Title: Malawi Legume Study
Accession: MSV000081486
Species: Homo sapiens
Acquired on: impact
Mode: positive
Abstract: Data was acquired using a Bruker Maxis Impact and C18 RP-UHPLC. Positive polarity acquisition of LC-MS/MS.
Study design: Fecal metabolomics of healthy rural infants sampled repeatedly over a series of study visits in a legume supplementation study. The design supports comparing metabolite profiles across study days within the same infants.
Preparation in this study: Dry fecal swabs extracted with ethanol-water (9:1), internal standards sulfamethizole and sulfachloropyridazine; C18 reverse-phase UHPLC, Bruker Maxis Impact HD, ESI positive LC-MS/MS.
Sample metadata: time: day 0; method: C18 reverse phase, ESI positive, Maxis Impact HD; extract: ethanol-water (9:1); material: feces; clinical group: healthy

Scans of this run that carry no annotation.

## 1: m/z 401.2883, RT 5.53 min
m/z 265.108(71), 284.128(50), 292.943(45), 299.104(57), 300.964(111), 335.989(83), 374.110(56), 382.007(74), 399.311(117), 401.287(1000).

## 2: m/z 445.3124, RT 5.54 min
m/z 99.116(81), 171.024(75), 205.033(88), 239.021(78), 291.003(91), 381.684(78), 389.241(91), 442.207(94), 443.336(81), 445.313(1000).

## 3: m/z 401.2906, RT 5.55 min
m/z 206.206(59), 268.231(61), 311.270(68), 340.044(66), 356.965(77), 366.996(64), 377.999(83), 399.080(94), 399.314(292), 401.288(1000).

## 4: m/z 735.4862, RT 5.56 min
m/z 169.038(138), 274.973(86), 367.280(94), 375.086(91), 419.241(83), 445.954(75), 451.984(99), 461.007(88), 675.417(77), 735.492(1000).

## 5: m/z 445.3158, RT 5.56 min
m/z 210.854(81), 279.226(96), 337.957(90), 344.189(106), 358.990(81), 361.104(99), 405.070(93), 423.459(84), 443.246(102), 445.310(1000).

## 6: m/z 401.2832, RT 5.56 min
m/z 133.061(76), 243.942(113), 301.004(105), 323.018(79), 348.184(91), 362.008(88), 378.007(108), 388.037(147), 399.305(133), 401.286(1000).

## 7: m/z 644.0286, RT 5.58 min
m/z 189.036(645), 221.016(733), 236.991(578), 334.932(600), 393.970(1000), 465.301(667), 523.185(667), 598.874(578), 613.011(667), 627.433(778).

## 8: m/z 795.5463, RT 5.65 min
m/z 151.984(23), 355.091(36), 391.657(22), 711.639(27), 720.198(32), 744.084(25), 791.605(43), 792.593(23), 793.576(24), 795.540(1000).

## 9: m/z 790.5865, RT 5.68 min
m/z 117.087(212), 168.036(273), 184.073(356), 223.002(227), 319.140(205), 654.881(212), 699.340(205), 737.530(265), 786.986(220), 790.593(1000).

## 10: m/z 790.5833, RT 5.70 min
m/z 85.029(428), 117.089(439), 168.036(479), 184.074(673), 226.999(347), 278.901(357), 565.045(326), 570.912(326), 644.016(459), 790.584(1000).

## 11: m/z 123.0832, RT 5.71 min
m/z 107.062(1000), 117.561(909).

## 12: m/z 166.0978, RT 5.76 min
m/z 84.046(83), 84.958(122), 102.971(97), 124.087(1000), 125.089(66), 125.986(58), 145.055(66), 149.083(58), 166.099(552).

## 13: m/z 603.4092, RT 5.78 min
m/z 144.075(79), 155.996(99), 332.255(88), 341.323(180), 416.457(72), 421.270(90), 554.586(74), 561.351(92), 600.283(74), 603.406(1000).

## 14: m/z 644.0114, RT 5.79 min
m/z 151.086(110), 161.100(83), 189.103(83), 465.260(89), 532.999(80), 539.256(98), 540.279(104), 544.144(107), 640.299(92), 644.013(1000).

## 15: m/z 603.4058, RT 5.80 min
m/z 159.117(100), 161.093(107), 245.933(103), 297.257(103), 341.299(234), 342.308(135), 562.373(141), 569.294(110), 583.327(128), 603.406(1000).

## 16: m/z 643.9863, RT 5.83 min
m/z 185.116(795), 252.032(692), 273.134(949), 275.951(692), 313.278(692), 317.067(1000), 323.066(718), 339.319(820), 367.204(898), 465.247(820).

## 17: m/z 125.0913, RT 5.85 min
m/z 80.048(257), 83.062(230), 84.959(1000).

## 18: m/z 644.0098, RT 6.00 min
m/z 109.030(65), 203.124(61), 236.033(77), 317.063(128), 465.318(128), 466.343(63), 557.310(87), 622.013(63), 623.357(68), 644.015(1000).

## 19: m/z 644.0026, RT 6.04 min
m/z 140.070(81), 149.023(75), 162.061(97), 187.061(86), 286.960(81), 317.062(131), 580.045(83), 601.010(81), 642.386(81), 644.008(1000).

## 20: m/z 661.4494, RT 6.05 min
m/z 200.957(72), 289.992(97), 337.117(97), 437.208(105), 496.201(102), 518.298(80), 523.455(89), 658.383(83), 659.371(111), 661.453(1000).

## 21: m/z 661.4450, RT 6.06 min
m/z 90.975(82), 204.946(134), 207.068(114), 226.946(95), 306.943(105), 314.218(85), 460.133(101), 542.215(121), 593.502(105), 661.450(1000).

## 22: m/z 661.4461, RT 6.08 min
m/z 203.931(88), 231.110(82), 290.910(76), 337.111(140), 351.031(76), 583.443(91), 596.161(101), 620.406(128), 640.994(79), 661.451(1000).

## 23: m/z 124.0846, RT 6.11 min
m/z 80.048(27), 84.958(28), 107.057(29), 109.032(45), 113.964(39), 124.087(1000).

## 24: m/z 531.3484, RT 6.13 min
m/z 86.096(60), 145.099(52), 193.192(42), 212.952(44), 228.179(40), 242.280(50), 314.201(44), 341.065(42), 529.430(42), 531.353(1000).

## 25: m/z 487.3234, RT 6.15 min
m/z 162.115(76), 202.040(85), 216.950(76), 255.159(76), 299.258(92), 300.256(106), 391.080(66), 420.276(71), 422.854(66), 487.327(1000).

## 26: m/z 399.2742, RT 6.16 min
m/z 85.024(94), 95.087(75), 115.959(153), 116.968(98), 149.060(104), 284.268(91), 355.944(94), 367.017(98), 378.976(81), 399.272(1000).

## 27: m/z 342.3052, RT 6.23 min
m/z 109.104(46), 252.270(139), 254.274(45), 264.269(1000), 265.272(259), 282.276(82), 294.282(91), 306.278(299), 307.287(62), 324.292(151).

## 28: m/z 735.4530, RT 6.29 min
m/z 133.091(110), 136.934(103), 286.925(106), 325.030(99), 485.077(103), 503.007(106), 592.547(123), 689.408(127), 732.495(144), 735.455(1000).

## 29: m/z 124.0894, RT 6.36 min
m/z 84.958(32), 107.047(34), 124.087(1000).

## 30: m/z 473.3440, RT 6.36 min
m/z 109.093(116), 136.007(89), 149.058(89), 222.977(86), 280.972(86), 291.202(82), 323.175(86), 387.299(89), 399.194(96), 473.342(1000).
